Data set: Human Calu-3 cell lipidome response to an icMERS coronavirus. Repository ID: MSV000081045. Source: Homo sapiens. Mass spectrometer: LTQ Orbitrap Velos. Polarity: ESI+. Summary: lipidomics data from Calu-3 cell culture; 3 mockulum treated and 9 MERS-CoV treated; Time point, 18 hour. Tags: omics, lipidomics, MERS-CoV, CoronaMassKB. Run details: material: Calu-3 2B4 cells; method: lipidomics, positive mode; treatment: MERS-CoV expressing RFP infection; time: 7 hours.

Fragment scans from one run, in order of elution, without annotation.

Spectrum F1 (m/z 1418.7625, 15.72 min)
LARGE, > 10 % at m/z 1401.661 1329.643 1201.591 1001.571 801.498.
SMALL, ≤ 10 % at m/z 1383.765 1311.649 1129.513 929.494 729.405 601.371 401.205.

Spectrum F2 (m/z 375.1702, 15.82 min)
LARGE, > 10 % at m/z 375.171 319.109 263.046.

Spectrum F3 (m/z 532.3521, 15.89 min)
LARGE, > 10 % at m/z 532.351 487.296 431.233 375.171.

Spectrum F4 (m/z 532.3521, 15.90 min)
LARGE, > 10 % at m/z 487.317 431.306.
SMALL, ≤ 10 % at m/z 515.398.

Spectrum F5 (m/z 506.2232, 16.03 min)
LARGE, > 10 % at m/z 489.302 433.240 432.236 377.177 376.174.
SMALL, ≤ 10 % at m/z 373.142 314.717 265.732 258.835 241.181 178.024.

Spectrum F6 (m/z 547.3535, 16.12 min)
LARGE, > 10 % at m/z 530.400 529.414 487.300.
SMALL, ≤ 10 % at m/z 488.302 486.491.

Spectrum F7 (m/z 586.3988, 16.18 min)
LARGE, > 10 % at m/z 569.531 568.464 545.353 544.272 531.229 530.409 527.441 526.313 487.312.
SMALL, ≤ 10 % at m/z 547.449 542.615 537.148 528.412 525.415 512.369 488.480 475.424 470.300 346.318.

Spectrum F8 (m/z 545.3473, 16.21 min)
LARGE, > 10 % at m/z 527.508 526.507 485.266 184.061.
SMALL, ≤ 10 % at m/z 528.370 487.492 471.256 435.432 363.371.

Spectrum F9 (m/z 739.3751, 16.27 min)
LARGE, > 10 % at m/z 725.439 722.437 721.565 717.615 713.653 712.210 709.694 697.180 695.883 695.252 681.264 680.617 679.593 678.092 654.132 641.590 595.808 583.439 576.688 545.369 541.347 531.409 509.461 483.187 456.468 404.926 379.360 376.324.

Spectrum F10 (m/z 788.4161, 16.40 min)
LARGE, > 10 % at m/z 771.544 744.037 603.625.
SMALL, ≤ 10 % at m/z 762.640 735.536.

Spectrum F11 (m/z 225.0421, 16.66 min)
LARGE, > 10 % at m/z 211.007 209.028 184.889 166.957.
SMALL, ≤ 10 % at m/z 207.185 197.095 182.154.

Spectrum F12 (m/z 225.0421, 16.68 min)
LARGE, > 10 % at m/z 208.972 207.055.
SMALL, ≤ 10 % at m/z 210.906 208.085 189.205 183.102 179.057 137.097.

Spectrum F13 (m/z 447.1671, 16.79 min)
LARGE, > 10 % at m/z 447.163 431.072 391.083 335.123 279.102 271.134 259.037 222.981 215.054.
SMALL, ≤ 10 % at m/z 429.137 289.185 241.140 141.028 85.092.

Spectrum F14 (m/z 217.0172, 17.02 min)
LARGE, > 10 % at m/z 199.162 189.165 175.996 175.086 173.139 161.128 157.994 157.053 155.031 147.127 135.038 133.033 129.021 121.152 94.984.
SMALL, ≤ 10 % at m/z 186.087 183.047 174.045 149.115 115.042 107.050 105.087 93.083.

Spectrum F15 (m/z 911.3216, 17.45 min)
LARGE, > 10 % at m/z 900.729 894.276 893.493 889.042 876.332 875.055 873.647 869.552 853.529 851.923 849.967 849.354 827.159 825.381 824.502 823.548 817.446 810.543 800.307 783.720 777.534 727.859 712.696 627.326 626.248 585.266 583.261 495.159.

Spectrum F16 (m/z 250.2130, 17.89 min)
LARGE, > 10 % at m/z 233.071 232.122 193.173 192.249 180.174 174.986 162.174 138.122 95.957.
SMALL, ≤ 10 % at m/z 208.036 205.166 191.080 190.133 176.118 166.069 160.024 151.951 140.072 133.038 123.109.

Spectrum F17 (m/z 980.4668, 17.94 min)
LARGE, > 10 % at m/z 962.723 959.035 950.767 936.505 922.826 920.502 906.709 895.555 890.275 882.491 868.190 866.418 860.725 856.723 849.815 837.752 834.574 809.617 795.459 777.440 724.373 519.611 511.333 510.442 503.130 493.308 472.954 362.957.

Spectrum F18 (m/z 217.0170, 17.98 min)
LARGE, > 10 % at m/z 199.910 199.051 198.105 189.181 176.040 175.139 173.043 161.103 157.982 157.011 154.996 147.110 135.102 133.064 128.931 121.133 119.029 111.084 72.089.
SMALL, ≤ 10 % at m/z 194.803 149.197 143.098 137.092 123.099 115.068 114.091 107.129 81.115.

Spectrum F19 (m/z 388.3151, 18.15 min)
LARGE, > 10 % at m/z 371.271 370.255 346.106 330.891.
SMALL, ≤ 10 % at m/z 380.414 372.027 343.150 329.267 328.256 302.893 270.924 265.001 236.193.

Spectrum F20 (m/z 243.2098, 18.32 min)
LARGE, > 10 % at m/z 215.186 201.138 187.100 175.083 173.073 161.091 159.089 149.152 147.081 145.059 135.023 133.055 131.022 121.103.
SMALL, ≤ 10 % at m/z 226.229 225.162 123.117 119.053 109.120 105.098 95.100.

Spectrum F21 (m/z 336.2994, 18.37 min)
LARGE, > 10 % at m/z 319.326 318.259 301.257 300.286 294.321 278.201 277.289 262.248 249.105 223.954 207.128.
SMALL, ≤ 10 % at m/z 320.251 309.348 292.295 290.198 276.233 269.299 238.186 236.141 230.118 222.177 221.172 191.148 181.069 177.189 151.085 145.097 123.147.

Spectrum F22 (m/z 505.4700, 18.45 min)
LARGE, > 10 % at m/z 490.179 489.324 488.366 487.322 469.178 448.719 447.404 446.393 445.250 443.418 424.236 420.121 419.230 364.382 278.170 261.237.
SMALL, ≤ 10 % at m/z 496.602 470.288 451.454 431.356 421.015 417.306 385.274 377.265 363.375 334.278 243.209 235.115.

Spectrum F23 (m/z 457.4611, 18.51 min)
LARGE, > 10 % at m/z 230.167 229.173 228.181.

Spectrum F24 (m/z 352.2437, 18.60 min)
LARGE, > 10 % at m/z 350.308 335.314 334.207 317.258 316.239 307.155 306.249 293.103 292.098 271.179 270.157 265.109 249.279 211.028 210.035 194.089 193.156 192.059 165.100 164.030.
SMALL, ≤ 10 % at m/z 336.188 324.346 308.369 282.283 250.256 220.141 166.182 151.065.

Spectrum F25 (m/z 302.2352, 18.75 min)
LARGE, > 10 % at m/z 285.231 284.295 267.303.
SMALL, ≤ 10 % at m/z 257.253 244.295 215.257 201.101.

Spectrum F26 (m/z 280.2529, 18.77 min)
LARGE, > 10 % at m/z 263.215 262.225 245.216.
SMALL, ≤ 10 % at m/z 244.215.

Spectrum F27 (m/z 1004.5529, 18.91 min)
LARGE, > 10 % at m/z 987.391 978.846 969.027 946.468 927.440 920.356 919.608 917.692 906.513 903.782 884.687 858.757 819.619 777.610 751.094 741.575 725.092 704.210 690.684 685.582 535.477 523.497 493.430 485.422 385.265.
SMALL, ≤ 10 % at m/z 901.392 617.250 429.177.

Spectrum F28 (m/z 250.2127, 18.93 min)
LARGE, > 10 % at m/z 231.146 209.053 208.258 194.201 192.866 190.191 161.129 151.154 149.010 139.035 138.098 135.110 119.129.
SMALL, ≤ 10 % at m/z 233.211.

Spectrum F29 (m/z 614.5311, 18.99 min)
LARGE, > 10 % at m/z 502.469 501.571 475.460 460.467.
SMALL, ≤ 10 % at m/z 503.455 140.036.

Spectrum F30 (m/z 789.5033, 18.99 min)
LARGE, > 10 % at m/z 691.458 604.539 184.073.
SMALL, ≤ 10 % at m/z 756.937 713.088 651.105 648.845 504.782 342.950 304.156 218.021 185.077 154.856 112.133.

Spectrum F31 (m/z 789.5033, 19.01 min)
LARGE, > 10 % at m/z 704.475 691.660 604.702 603.647.
SMALL, ≤ 10 % at m/z 772.861 772.215 771.609 745.061 730.342 677.883 539.394 529.157 518.519 495.241.

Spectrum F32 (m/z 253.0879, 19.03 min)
LARGE, > 10 % at m/z 236.217 235.207 218.245 217.174 211.066 196.224 195.016 192.967.
SMALL, ≤ 10 % at m/z 138.105 137.102 123.052 59.089.

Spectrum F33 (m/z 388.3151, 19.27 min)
LARGE, > 10 % at m/z 371.235 370.372 328.297.
SMALL, ≤ 10 % at m/z 332.284 327.303 314.182 300.224 273.204.

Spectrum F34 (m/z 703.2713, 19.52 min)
LARGE, > 10 % at m/z 685.580 617.261 469.239 383.128 235.033.
SMALL, ≤ 10 % at m/z 686.633 618.292 531.177 433.190 199.018 148.942.

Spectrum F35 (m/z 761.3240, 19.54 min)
LARGE, > 10 % at m/z 743.657 183.954.
SMALL, ≤ 10 % at m/z 742.930 703.055 701.272 607.533 519.386 184.920.

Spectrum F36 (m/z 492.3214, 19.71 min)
LARGE, > 10 % at m/z 475.404 474.415 473.726 457.469 449.335 436.052 433.338 432.317 431.324 407.034 239.039.
SMALL, ≤ 10 % at m/z 484.464 456.316 451.553 448.460 446.514 444.144 430.452 422.075 415.268 408.147 402.848 380.357 355.366 352.347 351.347 330.179 289.235.

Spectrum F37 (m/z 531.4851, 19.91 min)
LARGE, > 10 % at m/z 515.391 514.419 513.356 473.315 449.161 390.309 389.265 278.238 261.275 254.134.
SMALL, ≤ 10 % at m/z 496.437 486.278 485.026 477.365 475.556 474.206 472.287 471.319 457.214 447.178 446.214 443.354 391.046 383.320 297.041 269.113 243.235 219.209.

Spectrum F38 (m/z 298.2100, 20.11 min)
LARGE, > 10 % at m/z 281.334 280.249 263.314.
SMALL, ≤ 10 % at m/z 253.319 239.256 238.195 123.033.

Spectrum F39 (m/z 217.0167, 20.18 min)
LARGE, > 10 % at m/z 200.255 199.076 176.042 173.046 161.181 157.038 155.111.
SMALL, ≤ 10 % at m/z 189.146 171.149 147.094 129.018 110.969.

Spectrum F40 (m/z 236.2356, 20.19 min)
LARGE, > 10 % at m/z 219.170 194.989 149.097 111.035 97.121.
SMALL, ≤ 10 % at m/z 163.096 151.130 137.069 135.058 123.106 121.058 109.110 95.125 80.989.

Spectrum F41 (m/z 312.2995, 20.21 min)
LARGE, > 10 % at m/z 295.191 294.246 284.259 276.285 252.119.
SMALL, ≤ 10 % at m/z 296.094 277.310 271.108 270.176 267.242 254.158 253.252 234.107 226.201 200.149 183.175 152.092 151.193 109.110.

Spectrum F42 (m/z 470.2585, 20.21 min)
LARGE, > 10 % at m/z 468.027 451.414 448.955 430.434 396.682 374.796 347.871 302.080 217.017 197.911 189.071 128.953.

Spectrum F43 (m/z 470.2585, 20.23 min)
LARGE, > 10 % at m/z 453.367 452.365 216.929.
SMALL, ≤ 10 % at m/z 384.823 276.173.

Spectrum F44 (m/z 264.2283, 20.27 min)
LARGE, > 10 % at m/z 247.252 246.217 245.285 222.190 205.242 204.138 194.221 189.082 180.118 177.134 175.178 151.058 149.128 137.087 135.076 123.150 121.058 109.116.
SMALL, ≤ 10 % at m/z 236.294 219.177 207.226 190.047 179.046 178.059 150.093 135.937 95.055 57.064.

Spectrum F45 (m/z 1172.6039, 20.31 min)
LARGE, > 10 % at m/z 1150.470 1143.161 1133.570 1114.965 1110.982 1106.374 1092.684 1087.902 1084.997 1075.128 1071.791 1061.714 1053.393 1034.730 1026.728 1021.954 1020.831 987.793 919.318 777.719 725.428 703.596 644.359 549.532 493.430 419.235.
SMALL, ≤ 10 % at m/z 1154.946 976.039.

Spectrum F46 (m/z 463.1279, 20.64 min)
LARGE, > 10 % at m/z 446.268 445.395 427.410 420.364 419.251 407.243 405.422 404.224 403.254 402.279 380.710 333.195 193.016.
SMALL, ≤ 10 % at m/z 421.274 417.356 387.365 383.375 379.294 378.060 350.338 319.374 307.228 297.134 293.240 279.204 265.231 255.175 154.947.

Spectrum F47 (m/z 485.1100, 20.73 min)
LARGE, > 10 % at m/z 468.366 467.449 441.447 427.478 425.467 244.310 243.230 242.215 133.005.
SMALL, ≤ 10 % at m/z 449.369 448.258 439.471 424.328 411.483 409.376 403.210 400.327 399.334 371.380 353.248 351.345 339.411.

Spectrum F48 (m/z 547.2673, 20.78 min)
LARGE, > 10 % at m/z 538.955 530.436 529.475 528.455 525.175 502.795 491.264 487.398 461.969 220.861.
SMALL, ≤ 10 % at m/z 538.208 514.515 511.186 506.278 505.544 489.443 486.274 475.379 465.163 459.217 458.295 435.350 427.483 404.250 359.202 353.132 249.219 167.082.

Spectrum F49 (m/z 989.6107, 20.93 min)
LARGE, > 10 % at m/z 932.638 931.472 926.532 713.369.
SMALL, ≤ 10 % at m/z 972.664 971.565 967.294 963.517 958.657 953.883 930.115 927.860 913.654 907.227 905.446 904.503 888.397 871.474 870.650 868.641 844.007 789.537 689.309 627.561 583.363 513.460 363.966 329.822.

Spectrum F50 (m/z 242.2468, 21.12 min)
LARGE, > 10 % at m/z 224.254 172.148 130.163 116.039 114.098 102.056 88.107.
SMALL, ≤ 10 % at m/z 225.158 214.177 200.227 184.207 182.143 181.106 177.178 135.108 100.019 71.089 57.060.

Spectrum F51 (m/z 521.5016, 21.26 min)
LARGE, > 10 % at m/z 504.456 503.459 280.240 263.235 242.213.
SMALL, ≤ 10 % at m/z 461.411 245.212.
